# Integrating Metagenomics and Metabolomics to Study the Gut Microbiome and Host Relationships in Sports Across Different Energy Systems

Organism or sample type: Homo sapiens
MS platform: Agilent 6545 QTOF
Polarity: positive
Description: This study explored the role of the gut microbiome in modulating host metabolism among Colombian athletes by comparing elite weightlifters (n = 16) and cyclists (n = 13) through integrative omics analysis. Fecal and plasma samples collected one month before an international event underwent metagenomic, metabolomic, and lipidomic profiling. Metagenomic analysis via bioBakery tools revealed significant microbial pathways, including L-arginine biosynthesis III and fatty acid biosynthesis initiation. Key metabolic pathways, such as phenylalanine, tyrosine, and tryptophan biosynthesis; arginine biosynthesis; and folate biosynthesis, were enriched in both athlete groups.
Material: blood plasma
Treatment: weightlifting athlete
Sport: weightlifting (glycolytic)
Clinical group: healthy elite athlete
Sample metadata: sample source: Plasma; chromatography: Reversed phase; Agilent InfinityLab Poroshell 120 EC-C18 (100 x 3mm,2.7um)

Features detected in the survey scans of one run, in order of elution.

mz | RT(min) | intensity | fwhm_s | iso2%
346.009 | 9.24 | 1.5e3 | 11 | -
286.144 | 9.25 | 7.5e3 | 5 | -
255.122 | 9.27 | 4.8e3 | 4 | -
237.113 | 9.27 | 4.7e3 | 4 | -
311.186 | 9.27 | 3.2e3 | 4 | -
89.940 | 9.27 | 2.7e3 | 7 | -
333.167 | 9.27 | 2.7e3 | 5 | -
174.992 | 9.29 | 1.7e3 | 4 | -
251.000 | 9.29 | 1.2e3 | 4 | -
540.367 | 9.32 | 4.6e3 | 6 | -
316.285 | 9.34 | 1.3e3 | 4 | -
316.249 | 9.37 | 5.6e3 | 5 | -
149.096 | 9.37 | 2.4e3 | 8 | -
317.174 | 9.37 | 1.2e3 | 5 | -
368.280 | 9.39 | 8.4e3 | 4 | -
458.349 | 9.39 | 7.1e3 | 4 | -
72.946 | 9.39 | 1.7e3 | 124 | -
1089.614 | 9.40 | 2.0e3 | 5 | -
433.331 | 9.40 | 1.8e3 | 9 | -
1080.249 | 9.40 | 1.8e3 | 11 | -
119.086 | 9.40 | 1.6e3 | 26 | -
967.615 | 9.40 | 1.4e3 | 5 | -
1023.358 | 9.42 | 9.5e3 | 8 | 10
1023.536 | 9.42 | 6.7e3 | 8 | 18
966.501 | 9.42 | 5.4e3 | 8 | -
1086.882 | 9.42 | 3.6e3 | 9 | -
1023.005 | 9.42 | 3.5e3 | 9 | -
1023.712 | 9.42 | 3.3e3 | 10 | -
1087.748 | 9.42 | 3.0e3 | 9 | -
1090.496 | 9.42 | 2.9e3 | 5 | -
915.687 | 9.42 | 2.6e3 | 8 | -
702.342 | 9.42 | 2.2e3 | 9 | -
966.895 | 9.42 | 2.1e3 | 7 | -
1026.346 | 9.42 | 2.0e3 | 7 | -
1080.436 | 9.42 | 1.9e3 | 20 | -
1026.411 | 9.42 | 1.9e3 | 6 | -
1026.528 | 9.42 | 1.8e3 | 10 | -
1084.187 | 9.42 | 1.4e3 | 7 | -
1023.239 | 9.43 | 9.6e3 | 8 | -
1023.477 | 9.43 | 8.9e3 | 7 | -
1023.416 | 9.43 | 8.7e3 | 7 | -
1023.182 | 9.43 | 8.2e3 | 7 | -
1023.595 | 9.43 | 6.9e3 | 7 | 26
1087.566 | 9.43 | 6.7e3 | 9 | -
1023.122 | 9.43 | 6.0e3 | 9 | -
1087.629 | 9.43 | 5.5e3 | 8 | -
1087.688 | 9.43 | 4.5e3 | 7 | -
416.215 | 9.43 | 4.0e3 | 7 | -
1086.818 | 9.43 | 3.9e3 | 5 | 73
966.726 | 9.43 | 3.8e3 | 6 | -
959.442 | 9.43 | 3.2e3 | 11 | -
1079.754 | 9.43 | 3.1e3 | 6 | -
1090.685 | 9.43 | 2.7e3 | 5 | -
966.284 | 9.43 | 2.5e3 | 5 | -
1022.946 | 9.43 | 2.4e3 | 5 | -
959.219 | 9.43 | 2.3e3 | 12 | -
1090.564 | 9.43 | 2.3e3 | 6 | -
1078.811 | 9.43 | 2.2e3 | 11 | 100
1090.247 | 9.43 | 2.1e3 | 7 | -
1090.630 | 9.43 | 2.1e3 | 4 | -
1082.432 | 9.43 | 1.8e3 | 8 | -
1024.765 | 9.43 | 1.5e3 | 9 | -
1089.437 | 9.43 | 1.5e3 | 9 | -
1025.011 | 9.43 | 1.4e3 | 5 | -
1078.751 | 9.43 | 1.4e3 | 9 | -
1084.058 | 9.43 | 1.3e3 | 8 | -
1092.000 | 9.43 | 1.3e3 | 8 | -
1024.295 | 9.43 | 1.3e3 | 10 | -
1015.766 | 9.45 | 8.6e3 | 9 | -
1086.942 | 9.45 | 8.5e3 | 7 | -
1078.998 | 9.45 | 8.0e3 | 9 | -
1015.648 | 9.45 | 7.4e3 | 9 | -
1015.942 | 9.45 | 7.2e3 | 9 | -
1015.700 | 9.45 | 7.1e3 | 7 | -
1015.884 | 9.45 | 7.0e3 | 8 | -
1015.583 | 9.45 | 6.6e3 | 6 | -
1078.934 | 9.45 | 6.4e3 | 9 | -
1079.563 | 9.45 | 6.3e3 | 8 | 19
1016.002 | 9.45 | 5.5e3 | 9 | -
1023.653 | 9.45 | 5.3e3 | 7 | -
966.447 | 9.45 | 4.4e3 | 8 | -
1078.877 | 9.45 | 4.1e3 | 7 | -
1016.060 | 9.45 | 3.9e3 | 9 | -
959.281 | 9.45 | 3.0e3 | 8 | -
1016.177 | 9.45 | 2.9e3 | 8 | -
1071.312 | 9.45 | 2.8e3 | 11 | -
966.779 | 9.45 | 2.7e3 | 5 | -
1016.130 | 9.45 | 2.5e3 | 9 | -
966.835 | 9.45 | 2.4e3 | 8 | -
1082.496 | 9.45 | 2.3e3 | 9 | -
1086.181 | 9.45 | 2.2e3 | 11 | -
915.794 | 9.45 | 2.2e3 | 9 | -
1023.809 | 9.45 | 2.1e3 | 8 | -
288.156 | 9.45 | 1.9e3 | 9 | -
1015.472 | 9.45 | 1.8e3 | 4 | -
1088.882 | 9.45 | 1.8e3 | 8 | -
1071.566 | 9.45 | 1.7e3 | 7 | -
1017.099 | 9.45 | 1.6e3 | 7 | -
915.848 | 9.45 | 1.4e3 | 13 | -
1019.112 | 9.45 | 1.4e3 | 6 | -
1016.315 | 9.45 | 1.4e3 | 10 | -
1071.608 | 9.45 | 1.4e3 | 5 | -
915.748 | 9.45 | 1.4e3 | 5 | -
268.264 | 9.47 | 8.8e3 | 5 | -
286.274 | 9.47 | 8.3e3 | 5 | -
1015.822 | 9.47 | 6.7e3 | 11 | -
1015.709 | 9.47 | 6.5e3 | 10 | -
415.283 | 9.47 | 3.1e3 | 9 | -
1079.631 | 9.47 | 3.0e3 | 10 | -
1016.113 | 9.47 | 3.0e3 | 8 | -
1079.689 | 9.47 | 2.9e3 | 8 | 39
959.609 | 9.47 | 2.6e3 | 6 | -
966.334 | 9.47 | 2.3e3 | 11 | -
1070.933 | 9.47 | 2.3e3 | 6 | -
1080.496 | 9.47 | 2.1e3 | 12 | -
1008.350 | 9.47 | 2.1e3 | 11 | -
1082.748 | 9.47 | 2.1e3 | 13 | -
1090.878 | 9.47 | 2.0e3 | 9 | -
1082.683 | 9.47 | 1.7e3 | 9 | -
959.165 | 9.47 | 1.7e3 | 13 | -
1086.736 | 9.47 | 1.6e3 | 12 | -
1088.785 | 9.47 | 1.6e3 | 12 | -
1086.563 | 9.47 | 1.5e3 | 8 | -
1026.468 | 9.47 | 1.5e3 | 7 | -
1008.112 | 9.47 | 1.2e3 | 10 | -
1071.118 | 9.48 | 3.4e3 | 9 | -
1015.529 | 9.48 | 3.1e3 | 11 | -
1016.240 | 9.48 | 2.5e3 | 7 | -
1070.999 | 9.48 | 2.3e3 | 7 | -
1072.940 | 9.48 | 2.2e3 | 5 | -
1082.551 | 9.48 | 2.1e3 | 10 | -
1082.611 | 9.48 | 2.1e3 | 9 | -
1008.297 | 9.48 | 1.8e3 | 8 | -
1008.412 | 9.48 | 1.7e3 | 11 | -
1080.875 | 9.48 | 1.7e3 | 10 | -
1088.944 | 9.48 | 1.6e3 | 8 | -
87.924 | 9.48 | 1.6e3 | 19 | -
1008.053 | 9.48 | 1.6e3 | 11 | -
1008.239 | 9.48 | 1.6e3 | 8 | -
1009.944 | 9.48 | 1.5e3 | 8 | -
1082.870 | 9.48 | 1.5e3 | 17 | -
959.731 | 9.48 | 1.4e3 | 8 | -
1070.871 | 9.48 | 1.4e3 | 7 | -
1089.002 | 9.48 | 1.3e3 | 10 | -
1080.079 | 9.48 | 1.2e3 | 13 | -
1071.058 | 9.50 | 3.2e3 | 6 | -
372.244 | 9.50 | 3.2e3 | 4 | -
959.673 | 9.50 | 3.0e3 | 9 | -
1071.185 | 9.50 | 2.9e3 | 9 | -
1090.746 | 9.50 | 1.8e3 | 10 | -
1088.053 | 9.50 | 1.2e3 | 6 | -
1090.620 | 9.52 | 1.4e3 | 11 | -
1070.921 | 9.52 | 1.3e3 | 4 | -
1072.813 | 9.52 | 1.2e3 | 18 | -
1078.947 | 9.53 | 2.5e3 | 8 | -
70.942 | 9.53 | 2.0e3 | 33 | -
1072.684 | 9.53 | 1.5e3 | 9 | -
214.254 | 9.55 | 2.3e3 | 6 | -
979.837 | 9.55 | 1.3e3 | 11 | -
1071.246 | 9.60 | 1.6e3 | 4 | -
316.285 | 9.60 | 1.6e3 | 6 | -
316.321 | 9.62 | 1.4e3 | 6 | -
358.296 | 9.65 | 5.8e3 | 4 | -
105.034 | 9.65 | 3.1e3 | 5 | -
272.259 | 9.65 | 1.9e3 | 8 | -
583.255 | 9.68 | 8.7e3 | 8 | -
582.247 | 9.68 | 4.3e3 | 6 | -
270.279 | 9.68 | 2.1e3 | 6 | -
1079.513 | 9.68 | 1.9e3 | 8 | -
413.267 | 9.68 | 1.7e3 | 4 | -
117.935 | 9.68 | 1.5e3 | 9 | -
368.281 | 9.70 | 2.0e3 | 5 | -
370.295 | 9.72 | 4.3e3 | 4 | -
339.159 | 9.72 | 1.9e3 | 4 | -
228.269 | 9.75 | 2.9e3 | 7 | -
299.307 | 9.76 | 1.5e3 | 4 | -
1078.937 | 9.76 | 1.4e3 | 13 | -
414.321 | 9.76 | 1.3e3 | 7 | -
93.984 | 9.80 | 1.5e3 | 5 | -
394.296 | 9.81 | 3.8e3 | 4 | -
1015.943 | 9.81 | 2.2e3 | 5 | -
1086.989 | 9.81 | 1.3e3 | 7 | -
1079.483 | 9.81 | 1.3e3 | 11 | -
311.222 | 9.83 | 1.5e3 | 4 | -
585.271 | 9.85 | 3.2e3 | 4 | -
313.322 | 9.85 | 1.8e3 | 5 | -
198.185 | 9.85 | 1.4e3 | 12 | -
1015.648 | 9.85 | 1.3e3 | 9 | -
235.133 | 9.85 | 1.3e3 | 5 | -
329.317 | 9.88 | 7.9e3 | 5 | -
1023.237 | 9.88 | 1.3e3 | 7 | -
1087.200 | 9.90 | 1.8e3 | 15 | -
90.948 | 9.91 | 4.4e3 | 26 | -
102.091 | 9.91 | 1.3e3 | 17 | -
451.320 | 9.93 | 3.2e3 | 4 | -
446.254 | 9.95 | 4.2e3 | 4 | -
117.070 | 9.95 | 3.8e3 | 6 | -
184.074 | 9.95 | 2.8e3 | 5 | -
393.309 | 9.95 | 2.6e3 | 4 | -
120.110 | 9.95 | 1.8e3 | 4 | -
441.209 | 9.95 | 1.6e3 | 4 | -
1087.061 | 9.95 | 1.6e3 | 17 | -
846.443 | 9.96 | 8.1e3 | 4 | -
129.055 | 9.96 | 7.6e3 | 4 | -
104.062 | 9.96 | 6.2e3 | 5 | -
851.397 | 9.96 | 6.2e3 | 4 | -
147.065 | 9.96 | 5.8e3 | 4 | -
105.070 | 9.96 | 5.3e3 | 5 | -
103.054 | 9.96 | 4.8e3 | 5 | -
295.118 | 9.96 | 4.7e3 | 4 | -
133.065 | 9.96 | 4.7e3 | 5 | -
91.054 | 9.96 | 4.5e3 | 4 | -
111.044 | 9.96 | 4.1e3 | 5 | -
397.201 | 9.96 | 4.0e3 | 4 | -
263.128 | 9.96 | 3.6e3 | 5 | -
77.039 | 9.96 | 3.3e3 | 11 | -
460.270 | 9.96 | 2.8e3 | 5 | -
69.034 | 9.96 | 2.4e3 | 4 | -
316.371 | 9.96 | 1.7e3 | 9 | -
127.039 | 9.96 | 1.3e3 | 4 | -
121.101 | 9.98 | 1.7e3 | 12 | -
159.117 | 9.98 | 1.3e3 | 5 | -
149.133 | 9.98 | 1.2e3 | 10 | -
177.128 | 10.00 | 7.7e3 | 4 | -
149.060 | 10.00 | 4.2e3 | 7 | -
273.110 | 10.00 | 3.3e3 | 4 | -
195.065 | 10.00 | 1.7e3 | 6 | -
1086.941 | 10.00 | 1.4e3 | 11 | -
121.064 | 10.01 | 2.4e3 | 56 | -
109.101 | 10.01 | 1.6e3 | 25 | -
1087.248 | 10.01 | 1.3e3 | 8 | -
121.029 | 10.05 | 4.0e3 | 4 | -
167.071 | 10.05 | 3.5e3 | 6 | -
95.050 | 10.05 | 2.5e3 | 4 | -
243.139 | 10.05 | 2.5e3 | 4 | -
201.128 | 10.05 | 1.5e3 | 11 | -
106.087 | 10.06 | 9.5e3 | 4 | -
310.236 | 10.06 | 6.3e3 | 4 | -
106.992 | 10.06 | 1.9e3 | 22 | -
227.201 | 10.08 | 2.2e3 | 4 | -
362.246 | 10.10 | 3.1e3 | 5 | -
135.118 | 10.10 | 1.9e3 | 16 | -
128.950 | 10.10 | 1.4e3 | 35 | -
282.280 | 10.10 | 1.4e3 | 6 | -
344.281 | 10.11 | 3.9e3 | 4 | -
1023.300 | 10.13 | 1.4e3 | 27 | -
370.296 | 10.18 | 7.4e3 | 5 | -
224.128 | 10.18 | 4.4e3 | 86 | -
518.325 | 10.18 | 3.7e3 | 4 | -
304.299 | 10.18 | 1.8e3 | 23 | -
158.190 | 10.18 | 1.6e3 | 4 | -
583.255 | 10.19 | 2.5e3 | 4 | -
607.252 | 10.19 | 1.9e3 | 4 | -
396.311 | 10.21 | 6.6e3 | 4 | -
415.212 | 10.21 | 6.1e3 | 5 | -
101.060 | 10.21 | 2.6e3 | 5 | -
104.107 | 10.21 | 2.6e3 | 5 | -
480.346 | 10.21 | 2.1e3 | 11 | -
119.086 | 10.23 | 6.3e3 | 5 | -
490.290 | 10.23 | 4.8e3 | 4 | -
437.194 | 10.23 | 4.2e3 | 5 | -
453.167 | 10.23 | 2.1e3 | 4 | -
1079.312 | 10.24 | 1.5e3 | 11 | -
317.359 | 10.26 | 7.8e3 | 5 | -
542.325 | 10.26 | 7.3e3 | 4 | -
106.086 | 10.28 | 6.1e3 | 5 | -
360.313 | 10.28 | 2.1e3 | 4 | -
272.296 | 10.29 | 4.7e3 | 5 | -
357.280 | 10.31 | 6.3e3 | 4 | -
519.130 | 10.31 | 2.1e3 | 6 | -
512.335 | 10.33 | 4.0e3 | 4 | -
282.280 | 10.34 | 4.4e3 | 4 | -
1087.259 | 10.34 | 1.4e3 | 29 | -
476.277 | 10.34 | 1.2e3 | 4 | -
500.276 | 10.39 | 2.1e3 | 4 | -
67.998 | 10.41 | 1.4e3 | 33 | -
265.180 | 10.41 | 1.3e3 | 4 | -
382.272 | 10.43 | 2.4e3 | 7 | -
374.327 | 10.44 | 5.3e3 | 4 | -
564.307 | 10.46 | 2.1e3 | 6 | -
77.039 | 10.47 | 4.9e3 | 5 | -
376.307 | 10.47 | 4.2e3 | 4 | -
255.232 | 10.47 | 1.5e3 | 6 | -
242.285 | 10.47 | 1.2e3 | 7 | -
360.330 | 10.49 | 1.6e3 | 4 | -
300.291 | 10.51 | 3.2e3 | 5 | -
255.138 | 10.51 | 2.8e3 | 5 | -
298.311 | 10.51 | 2.5e3 | 5 | -
534.316 | 10.51 | 1.5e3 | 4 | -
509.336 | 10.52 | 1.6e3 | 5 | -
540.306 | 10.52 | 1.5e3 | 4 | -
314.307 | 10.52 | 1.5e3 | 8 | -
339.268 | 10.54 | 3.1e3 | 4 | -
71.940 | 10.54 | 2.9e3 | 18 | -
410.327 | 10.54 | 2.7e3 | 3 | -
229.086 | 10.54 | 2.5e3 | 5 | -
415.281 | 10.54 | 2.2e3 | 6 | -
445.252 | 10.54 | 1.6e3 | 5 | -
109.101 | 10.54 | 1.6e3 | 13 | -
785.621 | 10.54 | 1.3e3 | 7 | -
95.049 | 10.54 | 1.3e3 | 16 | -
360.348 | 10.56 | 6.2e3 | 4 | -
272.295 | 10.56 | 4.5e3 | 4 | -
305.118 | 10.57 | 7.3e3 | 5 | -
57.935 | 10.57 | 1.3e3 | 34 | -
332.316 | 10.59 | 3.7e3 | 4 | -
344.279 | 10.59 | 1.8e3 | 5 | -
355.263 | 10.59 | 1.7e3 | 4 | -
106.942 | 10.59 | 1.6e3 | 5 | -
408.311 | 10.59 | 1.2e3 | 4 | -
212.238 | 10.61 | 8.6e3 | 5 | -
361.274 | 10.61 | 2.1e3 | 5 | -
324.218 | 10.62 | 1.4e3 | 4 | -
584.263 | 10.64 | 9.6e3 | 5 | -
184.074 | 10.64 | 6.1e3 | 4 | -
304.333 | 10.64 | 6.0e3 | 7 | -
516.307 | 10.64 | 5.6e3 | 4 | -
104.107 | 10.64 | 4.4e3 | 4 | -
422.328 | 10.64 | 3.8e3 | 4 | -
536.293 | 10.64 | 2.4e3 | 4 | -
593.242 | 10.64 | 1.5e3 | 11 | -
583.212 | 10.64 | 1.4e3 | 5 | -
242.285 | 10.64 | 1.3e3 | 5 | -
632.275 | 10.64 | 1.2e3 | 7 | -
583.255 | 10.66 | 2.1e3 | 4 | -
504.306 | 10.66 | 1.6e3 | 7 | -
607.252 | 10.66 | 1.2e3 | 5 | -
223.064 | 10.67 | 9.6e3 | 4 | -
281.052 | 10.67 | 5.6e3 | 4 | -
225.043 | 10.67 | 4.1e3 | 4 | -
297.082 | 10.67 | 2.4e3 | 4 | -
224.064 | 10.67 | 1.9e3 | 4 | -
209.011 | 10.67 | 1.7e3 | 6 | -
230.248 | 10.67 | 1.2e3 | 13 | -
315.232 | 10.69 | 9.0e3 | 5 | -
344.317 | 10.69 | 1.6e3 | 5 | -
416.317 | 10.71 | 2.0e3 | 4 | -
89.940 | 10.72 | 2.2e3 | 14 | -
422.327 | 10.74 | 2.9e3 | 4 | -
282.280 | 10.74 | 2.5e3 | 4 | -
194.118 | 10.76 | 4.4e3 | 52 | -
296.296 | 10.77 | 4.0e3 | 4 | -
314.306 | 10.79 | 6.7e3 | 4 | -
418.307 | 10.79 | 5.2e3 | 4 | -
412.322 | 10.79 | 3.9e3 | 5 | -
102.091 | 10.79 | 1.9e3 | 16 | -
122.054 | 10.80 | 1.6e3 | 16 | -
165.055 | 10.80 | 1.4e3 | 9 | -
579.294 | 10.82 | 6.4e3 | 4 | -
96.938 | 10.82 | 1.3e3 | 14 | -
478.330 | 10.84 | 2.0e3 | 7 | -
269.118 | 10.85 | 5.1e3 | 5 | -
295.227 | 10.85 | 2.8e3 | 5 | -
409.221 | 10.85 | 1.5e3 | 5 | -
442.354 | 10.87 | 2.1e3 | 4 | -
222.113 | 10.87 | 1.3e3 | 22 | -
526.293 | 10.89 | 7.7e3 | 4 | -
385.274 | 10.89 | 3.6e3 | 4 | -
200.202 | 10.89 | 3.1e3 | 4 | -
829.318 | 10.89 | 2.1e3 | 4 | -
625.246 | 10.89 | 1.7e3 | 5 | -
621.302 | 10.89 | 1.6e3 | 4 | -
619.258 | 10.90 | 9.1e3 | 5 | -
562.310 | 10.90 | 7.7e3 | 4 | -
1063.632 | 10.90 | 7.2e3 | 4 | -
522.389 | 10.90 | 6.8e3 | 4 | -
1061.656 | 10.90 | 6.3e3 | 5 | -
502.329 | 10.90 | 5.8e3 | 4 | -
609.229 | 10.90 | 5.2e3 | 4 | 43
658.292 | 10.90 | 4.0e3 | 5 | -
630.297 | 10.90 | 3.7e3 | 4 | -
483.248 | 10.90 | 3.6e3 | 4 | -
574.260 | 10.90 | 3.5e3 | 4 | -
1092.582 | 10.90 | 3.4e3 | 4 | -
687.245 | 10.90 | 2.5e3 | 4 | -
640.287 | 10.90 | 2.5e3 | 5 | -
865.341 | 10.90 | 2.4e3 | 4 | -
258.110 | 10.90 | 2.4e3 | 4 | -
677.216 | 10.90 | 2.2e3 | 4 | -
642.247 | 10.90 | 2.2e3 | 5 | -
622.267 | 10.90 | 2.0e3 | 5 | -
166.063 | 10.90 | 1.7e3 | 5 | -
242.285 | 10.90 | 1.7e3 | 6 | -
536.283 | 10.92 | 2.3e3 | 4 | -
504.307 | 10.94 | 8.4e3 | 5 | -
804.553 | 10.94 | 2.6e3 | 10 | -
339.345 | 10.94 | 1.3e3 | 22 | -
582.296 | 10.95 | 4.4e3 | 4 | -
633.228 | 10.95 | 2.9e3 | 4 | -
643.260 | 10.95 | 2.9e3 | 6 | -
586.308 | 10.95 | 2.0e3 | 4 | -
598.260 | 10.95 | 1.3e3 | 4 | -
223.133 | 10.97 | 9.6e3 | 5 | -
346.009 | 10.97 | 1.2e3 | 48 | -
119.049 | 10.99 | 1.4e3 | 7 | -
494.325 | 11.02 | 6.8e3 | 6 | -
118.097 | 11.02 | 1.2e3 | 50 | -
293.175 | 11.04 | 5.5e3 | 4 | -
219.175 | 11.04 | 1.6e3 | 4 | -
107.049 | 11.05 | 2.6e3 | 13 | -
